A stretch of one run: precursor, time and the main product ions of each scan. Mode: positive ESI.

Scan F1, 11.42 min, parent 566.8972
picco 158.964 int. 18
picco 226.951 int. 100
picco 227.954 int. 5
picco 230.932 int. 5
picco 256.263 int. 9
picco 284.291 int. 11
picco 311.294 int. 10
picco 312.326 int. 20
picco 362.922 int. 5
picco 534.555 int. 5
picco 564.504 int. 4
picco 564.927 int. 5
picco 565.367 int. 7

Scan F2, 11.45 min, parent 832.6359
picco 158.958 int. 19
picco 184.084 int. 15
picco 185.070 int. 25
picco 212.157 int. 24
picco 216.920 int. 32
picco 226.951 int. 46
picco 235.126 int. 20
picco 241.043 int. 16
picco 270.969 int. 20
picco 319.239 int. 17
picco 340.224 int. 21
picco 352.902 int. 21
picco 362.926 int. 32
picco 420.878 int. 15
picco 421.260 int. 20
picco 430.916 int. 44
picco 479.383 int. 28
picco 495.374 int. 16
picco 502.882 int. 23
picco 515.888 int. 18
picco 536.860 int. 19
picco 541.529 int. 19
picco 560.018 int. 21
picco 560.375 int. 18
picco 563.511 int. 17
picco 565.358 int. 19
picco 602.535 int. 24
picco 619.550 int. 18
picco 701.521 int. 15
picco 763.526 int. 16
picco 800.601 int. 25
picco 828.827 int. 20
picco 830.070 int. 19
picco 830.522 int. 18
picco 830.574 int. 15
picco 832.629 int. 100

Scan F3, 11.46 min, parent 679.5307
picco 135.007 int. 40
picco 162.032 int. 37
picco 173.157 int. 52
picco 194.076 int. 43
picco 200.961 int. 35
picco 216.923 int. 42
picco 226.954 int. 45
picco 267.267 int. 49
picco 270.983 int. 36
picco 294.933 int. 35
picco 346.275 int. 37
picco 363.938 int. 35
picco 378.170 int. 39
picco 380.910 int. 37
picco 416.432 int. 37
picco 446.345 int. 51
picco 479.422 int. 39
picco 494.980 int. 36
picco 540.466 int. 36
picco 541.476 int. 37
picco 542.495 int. 89
picco 543.512 int. 45
picco 544.291 int. 39
picco 552.327 int. 45
picco 558.480 int. 36
picco 613.521 int. 36
picco 614.546 int. 38
picco 615.385 int. 39
picco 616.357 int. 41
picco 618.571 int. 45
picco 650.418 int. 41
picco 676.493 int. 36
picco 677.468 int. 77
picco 677.511 int. 100
picco 677.683 int. 39
picco 679.523 int. 71

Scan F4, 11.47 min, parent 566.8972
picco 79.040 int. 5
picco 94.072 int. 6
picco 123.039 int. 6
picco 158.964 int. 31
picco 159.961 int. 5
picco 163.037 int. 4
picco 187.949 int. 5
picco 201.128 int. 5
picco 221.147 int. 5
picco 226.254 int. 5
picco 226.951 int. 100
picco 227.951 int. 6
picco 228.956 int. 5
picco 238.254 int. 5
picco 256.262 int. 13
picco 259.027 int. 5
picco 284.288 int. 10
picco 285.303 int. 6
picco 285.918 int. 4
picco 294.947 int. 8
picco 311.296 int. 7
picco 312.293 int. 5
picco 312.324 int. 7
picco 353.209 int. 5
picco 371.184 int. 5
picco 375.330 int. 5
picco 434.911 int. 4
picco 527.423 int. 5
picco 547.331 int. 5
picco 557.621 int. 4
picco 563.364 int. 5
picco 564.406 int. 4
picco 564.471 int. 4
picco 564.930 int. 6
picco 565.310 int. 8
picco 565.347 int. 6

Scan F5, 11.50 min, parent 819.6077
picco 95.859 int. 24
picco 134.994 int. 19
picco 136.101 int. 17
picco 145.104 int. 18
picco 158.964 int. 42
picco 163.037 int. 15
picco 164.006 int. 16
picco 184.081 int. 35
picco 226.948 int. 100
picco 310.235 int. 18
picco 368.876 int. 19
picco 385.279 int. 18
picco 404.350 int. 19
picco 412.881 int. 18
picco 420.898 int. 27
picco 430.913 int. 15
picco 470.330 int. 16
picco 558.457 int. 19
picco 577.397 int. 21
picco 619.538 int. 23
picco 643.579 int. 24
picco 685.427 int. 17
picco 748.529 int. 21
picco 748.821 int. 23
picco 756.525 int. 17
picco 757.524 int. 15
picco 760.574 int. 16
picco 761.501 int. 16
picco 804.551 int. 16
picco 804.582 int. 16
picco 805.557 int. 16
picco 815.653 int. 17
picco 816.711 int. 18
picco 817.575 int. 21
picco 817.666 int. 29
picco 819.602 int. 84

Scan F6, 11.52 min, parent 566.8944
picco 81.974 int. 4
picco 90.978 int. 5
picco 102.064 int. 6
picco 158.964 int. 12
picco 159.966 int. 6
picco 198.221 int. 5
picco 226.951 int. 100
picco 227.957 int. 13
picco 228.979 int. 6
picco 240.269 int. 10
picco 244.965 int. 6
picco 247.240 int. 4
picco 256.262 int. 18
picco 257.269 int. 5
picco 276.006 int. 5
picco 282.270 int. 4
picco 283.256 int. 5
picco 284.293 int. 9
picco 294.960 int. 4
picco 298.916 int. 4
picco 302.314 int. 5
picco 309.216 int. 5
picco 311.296 int. 18
picco 312.291 int. 5
picco 312.324 int. 4
picco 321.129 int. 4
picco 397.820 int. 4
picco 444.762 int. 4
picco 529.823 int. 5
picco 562.940 int. 4
picco 563.348 int. 4
picco 564.361 int. 4
picco 564.451 int. 7
picco 564.490 int. 5
picco 564.939 int. 4
picco 565.387 int. 5

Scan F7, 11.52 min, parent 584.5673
picco 65.051 int. 23
picco 94.916 int. 10
picco 158.963 int. 17
picco 174.957 int. 15
picco 226.954 int. 37
picco 242.921 int. 18
picco 243.940 int. 17
picco 245.947 int. 16
picco 270.237 int. 17
picco 270.283 int. 13
picco 272.295 int. 16
picco 283.262 int. 58
picco 283.290 int. 15
picco 284.272 int. 23
picco 284.295 int. 15
picco 291.154 int. 15
picco 305.141 int. 16
picco 308.852 int. 19
picco 308.912 int. 15
picco 311.295 int. 100
picco 312.294 int. 15
picco 315.155 int. 19
picco 346.319 int. 11
picco 360.316 int. 18
picco 375.337 int. 14
picco 392.187 int. 17
picco 499.482 int. 39
picco 517.308 int. 13
picco 522.300 int. 13
picco 540.331 int. 15
picco 581.370 int. 18
picco 582.289 int. 15
picco 582.404 int. 11
picco 582.526 int. 11
picco 582.589 int. 15
picco 584.570 int. 46

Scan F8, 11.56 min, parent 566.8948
picco 120.009 int. 5
picco 158.963 int. 47
picco 159.960 int. 4
picco 191.070 int. 5
picco 196.977 int. 5
picco 197.116 int. 5
picco 199.910 int. 5
picco 207.097 int. 5
picco 209.773 int. 4
picco 226.784 int. 5
picco 226.950 int. 100
picco 227.955 int. 6
picco 228.237 int. 6
picco 252.873 int. 5
picco 254.279 int. 4
picco 256.266 int. 14
picco 283.264 int. 5
picco 284.290 int. 9
picco 294.939 int. 4
picco 296.301 int. 6
picco 310.385 int. 6
picco 311.227 int. 4
picco 311.325 int. 6
picco 312.287 int. 6
picco 312.324 int. 14
picco 362.927 int. 4
picco 380.285 int. 4
picco 394.238 int. 4
picco 511.385 int. 4
picco 535.321 int. 4
picco 563.340 int. 4
picco 564.407 int. 5
picco 564.474 int. 6
picco 564.918 int. 8

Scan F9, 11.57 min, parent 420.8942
picco 132.161 int. 6
picco 158.968 int. 57
picco 167.066 int. 52
picco 216.925 int. 38
picco 221.123 int. 35
picco 226.953 int. 47
picco 230.076 int. 26
picco 281.135 int. 54
picco 293.211 int. 37
picco 308.912 int. 36
picco 319.157 int. 32
picco 321.154 int. 46
picco 333.289 int. 28
picco 355.807 int. 38
picco 373.209 int. 25
picco 376.312 int. 41
picco 377.231 int. 46
picco 379.781 int. 32
picco 385.250 int. 45
picco 387.322 int. 51
picco 401.303 int. 13
picco 401.881 int. 13
picco 418.365 int. 33
picco 419.175 int. 49
picco 419.222 int. 69
picco 419.276 int. 100
picco 419.349 int. 49

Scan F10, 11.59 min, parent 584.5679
picco 106.950 int. 18
picco 107.964 int. 15
picco 135.118 int. 22
picco 158.963 int. 48
picco 166.044 int. 16
picco 168.927 int. 15
picco 187.112 int. 13
picco 221.176 int. 16
picco 226.953 int. 52
picco 243.951 int. 18
picco 245.148 int. 20
picco 266.298 int. 20
picco 267.292 int. 18
picco 283.260 int. 95
picco 284.009 int. 13
picco 285.254 int. 15
picco 285.281 int. 17
picco 291.944 int. 19
picco 311.293 int. 100
picco 311.918 int. 15
picco 312.296 int. 46
picco 339.142 int. 21
picco 356.309 int. 12
picco 403.217 int. 24
picco 419.155 int. 13
picco 452.280 int. 12
picco 486.081 int. 13
picco 489.424 int. 18
picco 522.540 int. 20
picco 525.422 int. 19
picco 530.055 int. 12
picco 581.364 int. 40
picco 581.565 int. 13
picco 582.333 int. 15
picco 584.563 int. 20

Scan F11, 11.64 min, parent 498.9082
picco 67.894 int. 10
picco 90.976 int. 20
picco 158.963 int. 100
picco 159.966 int. 10
picco 162.808 int. 8
picco 205.041 int. 9
picco 216.931 int. 6
picco 226.949 int. 62
picco 227.959 int. 9
picco 229.087 int. 8
picco 230.921 int. 9
picco 230.945 int. 9
picco 234.139 int. 4
picco 237.109 int. 6
picco 241.132 int. 12
picco 244.228 int. 7
picco 249.110 int. 13
picco 283.289 int. 6
picco 295.093 int. 8
picco 298.911 int. 11
picco 309.208 int. 8
picco 312.174 int. 9
picco 322.849 int. 7
picco 323.911 int. 4
picco 340.880 int. 8
picco 429.373 int. 7
picco 451.874 int. 5
picco 467.305 int. 10
picco 496.308 int. 11
picco 496.339 int. 7
picco 496.826 int. 9

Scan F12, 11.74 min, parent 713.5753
picco 120.963 int. 33
picco 139.018 int. 36
picco 147.007 int. 30
picco 149.134 int. 29
picco 153.058 int. 33
picco 158.963 int. 60
picco 226.952 int. 57
picco 242.925 int. 46
picco 270.986 int. 29
picco 272.235 int. 38
picco 315.190 int. 35
picco 339.289 int. 64
picco 343.835 int. 32
picco 362.937 int. 36
picco 456.363 int. 32
picco 510.310 int. 36
picco 513.324 int. 31
picco 524.857 int. 30
picco 538.496 int. 44
picco 539.500 int. 56
picco 556.508 int. 66
picco 557.506 int. 74
picco 558.511 int. 31
picco 558.544 int. 45
picco 563.462 int. 30
picco 599.345 int. 42
picco 611.600 int. 37
picco 636.487 int. 29
picco 645.869 int. 36
picco 647.562 int. 39
picco 671.586 int. 38
picco 684.596 int. 30
picco 695.550 int. 35
picco 711.576 int. 39
picco 711.628 int. 30
picco 713.566 int. 100

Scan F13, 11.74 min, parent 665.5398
picco 70.094 int. 19
picco 90.995 int. 13
picco 158.962 int. 19
picco 176.137 int. 15
picco 184.102 int. 26
picco 185.928 int. 15
picco 188.164 int. 19
picco 215.130 int. 24
picco 220.171 int. 18
picco 226.950 int. 100
picco 274.820 int. 16
picco 283.260 int. 33
picco 284.271 int. 22
picco 311.296 int. 57
picco 312.328 int. 17
picco 313.293 int. 13
picco 313.335 int. 17
picco 338.337 int. 16
picco 355.045 int. 19
picco 362.927 int. 31
picco 397.241 int. 15
picco 431.919 int. 13
picco 465.213 int. 14
picco 495.245 int. 16
picco 498.900 int. 18
picco 508.420 int. 16
picco 508.945 int. 22
picco 523.465 int. 31
picco 597.487 int. 13
picco 598.893 int. 17
picco 604.611 int. 15
picco 629.371 int. 14
picco 662.598 int. 21
picco 662.652 int. 13
picco 663.492 int. 14
picco 663.645 int. 20

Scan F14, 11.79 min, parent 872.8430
picco 226.953 int. 100
picco 294.930 int. 27
picco 362.925 int. 61
picco 406.957 int. 30
picco 430.911 int. 56
picco 430.954 int. 40
picco 447.914 int. 29
picco 465.888 int. 31
picco 515.234 int. 36
picco 515.898 int. 29
picco 538.018 int. 53
picco 549.949 int. 42
picco 564.442 int. 27
picco 566.887 int. 52
picco 597.887 int. 34
picco 601.202 int. 52
picco 603.273 int. 34
picco 604.891 int. 42
picco 605.934 int. 30
picco 653.623 int. 32
picco 671.356 int. 27
picco 693.762 int. 31
picco 734.487 int. 32
picco 770.845 int. 42
picco 781.359 int. 33
picco 797.841 int. 38
picco 801.564 int. 32
picco 802.567 int. 43
picco 802.604 int. 35
picco 803.361 int. 27
picco 838.826 int. 35
picco 869.213 int. 28
picco 869.459 int. 32
picco 869.587 int. 33
picco 869.696 int. 27
picco 870.698 int. 28

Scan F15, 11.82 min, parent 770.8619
picco 104.108 int. 6
picco 107.970 int. 6
picco 109.104 int. 5
picco 110.082 int. 8
picco 133.050 int. 7
picco 158.961 int. 24
picco 164.004 int. 7
picco 184.072 int. 21
picco 194.998 int. 10
picco 195.208 int. 6
picco 207.996 int. 10
picco 225.949 int. 5
picco 226.837 int. 7
picco 226.951 int. 100
picco 227.951 int. 10
picco 243.954 int. 6
picco 294.940 int. 19
picco 356.665 int. 5
picco 362.927 int. 83
picco 363.928 int. 12
picco 385.280 int. 5
picco 409.350 int. 5
picco 430.912 int. 49
picco 430.967 int. 6
picco 432.924 int. 6
picco 434.900 int. 5
picco 448.258 int. 7
picco 498.905 int. 15
picco 566.892 int. 6
picco 571.845 int. 5
picco 646.673 int. 6
picco 651.552 int. 5
picco 692.811 int. 6
picco 742.609 int. 6
picco 768.478 int. 5
picco 768.581 int. 9

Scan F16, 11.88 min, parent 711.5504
picco 120.965 int. 39
picco 121.098 int. 26
picco 164.008 int. 74
picco 174.970 int. 26
picco 177.165 int. 53
picco 182.014 int. 26
picco 226.952 int. 52
picco 228.958 int. 31
picco 242.924 int. 26
picco 293.292 int. 34
picco 301.220 int. 28
picco 325.269 int. 31
picco 351.162 int. 39
picco 351.233 int. 27
picco 355.248 int. 27
picco 362.934 int. 39
picco 372.168 int. 26
picco 386.187 int. 44
picco 396.928 int. 35
picco 428.232 int. 32
picco 429.373 int. 27
picco 437.191 int. 26
picco 507.136 int. 28
picco 515.892 int. 25
picco 522.486 int. 34
picco 538.501 int. 41
picco 539.509 int. 36
picco 556.504 int. 100
picco 557.515 int. 30
picco 588.522 int. 32
picco 627.582 int. 25
picco 645.577 int. 51
picco 664.444 int. 31
picco 706.200 int. 26
picco 708.443 int. 26
picco 708.618 int. 26

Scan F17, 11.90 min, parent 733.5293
picco 86.887 int. 21
picco 97.105 int. 20
picco 123.118 int. 26
picco 151.150 int. 23
picco 178.043 int. 26
picco 184.075 int. 48
picco 184.105 int. 32
picco 195.016 int. 21
picco 226.951 int. 100
picco 242.927 int. 19
picco 257.240 int. 20
picco 264.225 int. 23
picco 265.251 int. 21
picco 308.292 int. 23
picco 319.189 int. 23
picco 325.054 int. 27
picco 339.296 int. 40
picco 362.929 int. 33
picco 374.304 int. 20
picco 376.292 int. 27
picco 385.234 int. 34
picco 438.266 int. 19
picco 466.866 int. 19
picco 495.289 int. 20
picco 555.000 int. 22
picco 566.883 int. 45
picco 590.542 int. 23
picco 596.500 int. 21
picco 631.508 int. 22
picco 665.476 int. 37
picco 665.520 int. 43
picco 669.407 int. 20
picco 676.467 int. 20
picco 695.507 int. 22
picco 730.593 int. 20
picco 730.638 int. 24

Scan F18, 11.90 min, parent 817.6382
picco 158.962 int. 57
picco 185.075 int. 64
picco 205.143 int. 68
picco 226.951 int. 46
picco 265.150 int. 50
picco 291.122 int. 49
picco 316.189 int. 56
picco 325.168 int. 46
picco 362.920 int. 62
picco 373.273 int. 46
picco 383.171 int. 53
picco 420.871 int. 58
picco 423.245 int. 51
picco 430.904 int. 47
picco 457.200 int. 46
picco 481.186 int. 54
picco 490.877 int. 56
picco 515.254 int. 62
picco 529.309 int. 68
picco 545.367 int. 50
picco 551.300 int. 64
picco 551.459 int. 50
picco 566.873 int. 47
picco 588.555 int. 49
picco 649.554 int. 69
picco 675.503 int. 51
picco 690.191 int. 49
picco 750.423 int. 60
picco 756.533 int. 46
picco 757.518 int. 94
picco 761.518 int. 58
picco 804.549 int. 51
picco 814.605 int. 56
picco 815.502 int. 49
picco 815.579 int. 61
picco 815.664 int. 100

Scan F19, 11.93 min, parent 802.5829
picco 136.112 int. 17
picco 146.978 int. 21
picco 158.963 int. 30
picco 168.984 int. 16
picco 184.075 int. 19
picco 226.953 int. 83
picco 228.960 int. 16
picco 324.280 int. 16
picco 355.892 int. 19
picco 362.924 int. 74
picco 430.912 int. 22
picco 437.867 int. 21
picco 463.379 int. 16
picco 465.211 int. 17
picco 498.970 int. 16
picco 505.271 int. 19
picco 531.040 int. 18
picco 546.896 int. 19
picco 615.531 int. 17
picco 619.505 int. 20
picco 632.333 int. 18
picco 634.868 int. 21
picco 635.889 int. 34
picco 651.867 int. 20
picco 663.451 int. 16
picco 665.543 int. 17
picco 732.485 int. 26
picco 733.488 int. 22
picco 734.614 int. 23
picco 737.447 int. 18
picco 739.679 int. 17
picco 742.511 int. 16
picco 743.509 int. 100
picco 799.545 int. 16
picco 799.620 int. 17
picco 800.563 int. 17

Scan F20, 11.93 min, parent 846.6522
picco 106.872 int. 19
picco 157.105 int. 33
picco 158.968 int. 26
picco 193.085 int. 18
picco 205.166 int. 20
picco 227.071 int. 23
picco 235.141 int. 17
picco 247.217 int. 28
picco 267.165 int. 22
picco 314.713 int. 18
picco 362.928 int. 18
picco 403.253 int. 21
picco 430.903 int. 19
picco 437.873 int. 23
picco 441.303 int. 23
picco 456.231 int. 28
picco 498.913 int. 19
picco 503.980 int. 17
picco 561.363 int. 19
picco 571.530 int. 18
picco 634.876 int. 22
picco 634.927 int. 19
picco 655.580 int. 18
picco 662.529 int. 20
picco 702.884 int. 20
picco 707.468 int. 19
picco 708.468 int. 23
picco 719.861 int. 25
picco 730.437 int. 22
picco 775.537 int. 35
picco 776.542 int. 20
picco 777.564 int. 19
picco 786.504 int. 19
picco 786.798 int. 22
picco 816.531 int. 19
picco 846.642 int. 100

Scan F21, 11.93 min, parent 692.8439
picco 61.887 int. 35
picco 90.944 int. 44
picco 126.133 int. 26
picco 134.082 int. 31
picco 135.002 int. 29
picco 150.935 int. 35
picco 158.962 int. 26
picco 184.066 int. 26
picco 197.071 int. 31
picco 216.931 int. 28
picco 226.951 int. 100
picco 266.288 int. 27
picco 273.125 int. 24
picco 281.928 int. 26
picco 284.908 int. 28
picco 284.939 int. 31
picco 301.258 int. 25
picco 311.289 int. 32
picco 313.279 int. 29
picco 325.272 int. 24
picco 352.898 int. 54
picco 354.902 int. 39
picco 362.913 int. 33
picco 378.278 int. 34
picco 407.212 int. 34
picco 418.223 int. 26
picco 430.926 int. 58
picco 433.292 int. 27
picco 447.353 int. 29
picco 475.449 int. 27
picco 493.250 int. 24
picco 538.573 int. 27
picco 542.889 int. 34
picco 597.535 int. 31
picco 627.157 int. 34
picco 690.568 int. 27

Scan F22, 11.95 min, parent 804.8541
picco 96.104 int. 38
picco 104.106 int. 26
picco 148.092 int. 24
picco 158.967 int. 35
picco 203.168 int. 26
picco 226.949 int. 100
picco 227.956 int. 28
picco 267.133 int. 37
picco 325.323 int. 24
picco 391.277 int. 26
picco 397.193 int. 25
picco 412.859 int. 24
picco 430.920 int. 94
picco 463.867 int. 31
picco 465.196 int. 26
picco 478.242 int. 26
picco 498.890 int. 49
picco 509.519 int. 26
picco 521.114 int. 23
picco 566.870 int. 36
picco 597.920 int. 26
picco 598.834 int. 31
picco 599.492 int. 26
picco 626.580 int. 25
picco 647.007 int. 31
picco 692.911 int. 29
picco 703.877 int. 25
picco 717.396 int. 31
picco 725.452 int. 36
picco 741.591 int. 25
picco 767.812 int. 29
picco 769.709 int. 26
picco 795.043 int. 25
picco 799.519 int. 25
picco 802.568 int. 26
picco 804.848 int. 24

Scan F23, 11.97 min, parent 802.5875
picco 158.969 int. 26
picco 184.067 int. 30
picco 226.953 int. 100
picco 279.216 int. 31
picco 294.929 int. 30
picco 325.054 int. 37
picco 331.305 int. 27
picco 338.300 int. 37
picco 362.924 int. 25
picco 407.245 int. 32
picco 414.275 int. 43
picco 421.251 int. 38
picco 430.912 int. 83
picco 441.307 int. 30
picco 466.209 int. 32
picco 471.264 int. 31
picco 471.441 int. 28
picco 488.869 int. 26
picco 498.901 int. 32
picco 556.857 int. 25
picco 566.887 int. 56
picco 583.874 int. 35
picco 619.490 int. 31
picco 634.884 int. 47
picco 702.869 int. 26
picco 703.638 int. 27
picco 725.034 int. 26
picco 731.534 int. 26
picco 735.563 int. 32
picco 743.512 int. 88
picco 744.489 int. 38
picco 745.115 int. 30
picco 798.602 int. 28
picco 799.528 int. 29
picco 799.592 int. 28
picco 799.648 int. 31

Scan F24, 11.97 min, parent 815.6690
picco 98.095 int. 49
picco 107.966 int. 44
picco 111.118 int. 43
picco 153.045 int. 49
picco 156.137 int. 42
picco 158.958 int. 62
picco 164.008 int. 44
picco 212.136 int. 69
picco 226.949 int. 63
picco 226.975 int. 43
picco 285.039 int. 58
picco 294.947 int. 43
picco 311.932 int. 46
picco 314.237 int. 53
picco 362.928 int. 100
picco 381.192 int. 43
picco 406.944 int. 49
picco 430.925 int. 79
picco 446.873 int. 51
picco 455.267 int. 53
picco 465.269 int. 48
picco 470.949 int. 62
picco 488.860 int. 52
picco 512.918 int. 58
picco 557.350 int. 46
picco 559.423 int. 63
picco 566.896 int. 47
picco 626.813 int. 43
picco 682.531 int. 49
picco 689.397 int. 49
picco 702.852 int. 49
picco 747.522 int. 60
picco 757.493 int. 57
picco 787.930 int. 46
picco 792.851 int. 46
picco 813.689 int. 69

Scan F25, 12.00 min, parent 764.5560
picco 119.065 int. 38
picco 120.967 int. 33
picco 139.100 int. 34
picco 140.962 int. 36
picco 156.043 int. 46
picco 157.150 int. 38
picco 158.966 int. 100
picco 164.011 int. 38
picco 166.011 int. 39
picco 180.143 int. 33
picco 184.072 int. 100
picco 203.174 int. 37
picco 216.919 int. 33
picco 226.950 int. 80
picco 227.950 int. 30
picco 259.789 int. 33
picco 290.939 int. 32
picco 294.949 int. 40
picco 352.888 int. 50
picco 354.925 int. 41
picco 362.924 int. 35
picco 369.005 int. 37
picco 378.073 int. 38
picco 387.290 int. 37
picco 421.855 int. 30
picco 458.966 int. 41
picco 494.121 int. 37
picco 498.912 int. 33
picco 512.973 int. 33
picco 524.319 int. 36
picco 560.430 int. 31
picco 581.325 int. 32
picco 631.388 int. 37
picco 723.535 int. 33
picco 761.583 int. 32
picco 762.518 int. 41

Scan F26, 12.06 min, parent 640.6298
picco 154.966 int. 7
picco 158.962 int. 8
picco 165.082 int. 8
picco 226.952 int. 14
picco 228.961 int. 8
picco 243.935 int. 9
picco 261.102 int. 10
picco 276.118 int. 9
picco 282.922 int. 7
picco 283.266 int. 10
picco 284.280 int. 11
picco 300.292 int. 9
picco 308.181 int. 10
picco 311.289 int. 7
picco 312.326 int. 8
picco 338.352 int. 13
picco 362.936 int. 8
picco 366.690 int. 8
picco 384.389 int. 10
picco 401.311 int. 7
picco 430.906 int. 10
picco 442.931 int. 8
picco 503.365 int. 8
picco 515.883 int. 8
picco 518.846 int. 11
picco 554.009 int. 8
picco 591.435 int. 9
picco 601.764 int. 10
picco 604.890 int. 9
picco 605.424 int. 10
picco 623.811 int. 7
picco 637.587 int. 7
picco 638.069 int. 9
picco 638.329 int. 8
picco 638.548 int. 44
picco 640.622 int. 100

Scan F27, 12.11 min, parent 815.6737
picco 157.101 int. 31
picco 158.963 int. 23
picco 184.073 int. 27
picco 196.071 int. 23
picco 222.082 int. 24
picco 226.950 int. 92
picco 268.970 int. 28
picco 298.015 int. 25
picco 302.240 int. 30
picco 310.277 int. 23
picco 311.248 int. 29
picco 362.928 int. 24
picco 391.203 int. 24
picco 404.913 int. 22
picco 406.937 int. 22
picco 430.920 int. 30
picco 466.180 int. 25
picco 536.269 int. 28
picco 542.956 int. 22
picco 546.344 int. 31
picco 566.888 int. 26
picco 583.088 int. 27
picco 609.076 int. 22
picco 614.606 int. 22
picco 660.485 int. 25
picco 689.535 int. 23
picco 715.066 int. 28
picco 721.479 int. 23
picco 731.482 int. 22
picco 745.576 int. 26
picco 747.510 int. 22
picco 755.611 int. 25
picco 781.592 int. 22
picco 810.808 int. 25
picco 812.709 int. 26
picco 813.568 int. 100

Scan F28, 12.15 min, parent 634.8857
picco 97.939 int. 5
picco 158.938 int. 4
picco 158.964 int. 17
picco 226.951 int. 100
picco 231.108 int. 6
picco 294.939 int. 5
picco 362.925 int. 17
picco 391.305 int. 5
picco 430.913 int. 6

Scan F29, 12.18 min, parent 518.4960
picco 90.974 int. 12
picco 132.988 int. 11
picco 158.967 int. 20
picco 159.968 int. 14
picco 205.084 int. 14
picco 223.130 int. 12
picco 226.951 int. 15
picco 241.970 int. 12
picco 249.933 int. 10
picco 261.137 int. 10
picco 264.267 int. 12
picco 265.128 int. 13
picco 265.258 int. 17
picco 277.094 int. 14
picco 279.097 int. 22
picco 287.146 int. 14
picco 290.123 int. 14
picco 298.919 int. 13
picco 312.906 int. 10
picco 381.317 int. 18
picco 391.695 int. 12
picco 419.262 int. 11
picco 420.872 int. 15
picco 452.733 int. 14
picco 453.292 int. 13
picco 459.368 int. 15
picco 461.250 int. 9
picco 463.217 int. 10
picco 473.292 int. 11
picco 474.764 int. 13
picco 478.477 int. 11
picco 501.390 int. 10
picco 502.507 int. 25
picco 515.319 int. 11
picco 516.376 int. 18
picco 518.492 int. 100

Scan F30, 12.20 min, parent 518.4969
picco 135.111 int. 13
picco 149.100 int. 16
picco 158.961 int. 31
picco 179.037 int. 17
picco 226.948 int. 32
picco 227.041 int. 16
picco 243.942 int. 19
picco 245.071 int. 26
picco 265.257 int. 20
picco 304.911 int. 21
picco 331.193 int. 16
picco 331.892 int. 16
picco 331.935 int. 19
picco 333.209 int. 15
picco 376.153 int. 14
picco 385.187 int. 17
picco 418.834 int. 16
picco 431.056 int. 10
picco 431.225 int. 17
picco 431.266 int. 12
picco 439.183 int. 20
picco 456.252 int. 16
picco 461.266 int. 14
picco 484.455 int. 13
picco 488.294 int. 23
picco 489.265 int. 16
picco 498.197 int. 16
picco 516.384 int. 12
picco 518.490 int. 100

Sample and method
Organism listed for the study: Bryozoan and Tunicates
Instrument: maXis
Study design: Extracts of bryozoan and tunicate invertebrates from a reef were profiled by UPLC-MS/MS for molecular networking.
Preparation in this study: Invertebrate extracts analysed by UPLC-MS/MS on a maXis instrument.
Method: UPLC-MS/MS, maXis
Material: invertebrate extract (bryozoan or tunicate)
Title: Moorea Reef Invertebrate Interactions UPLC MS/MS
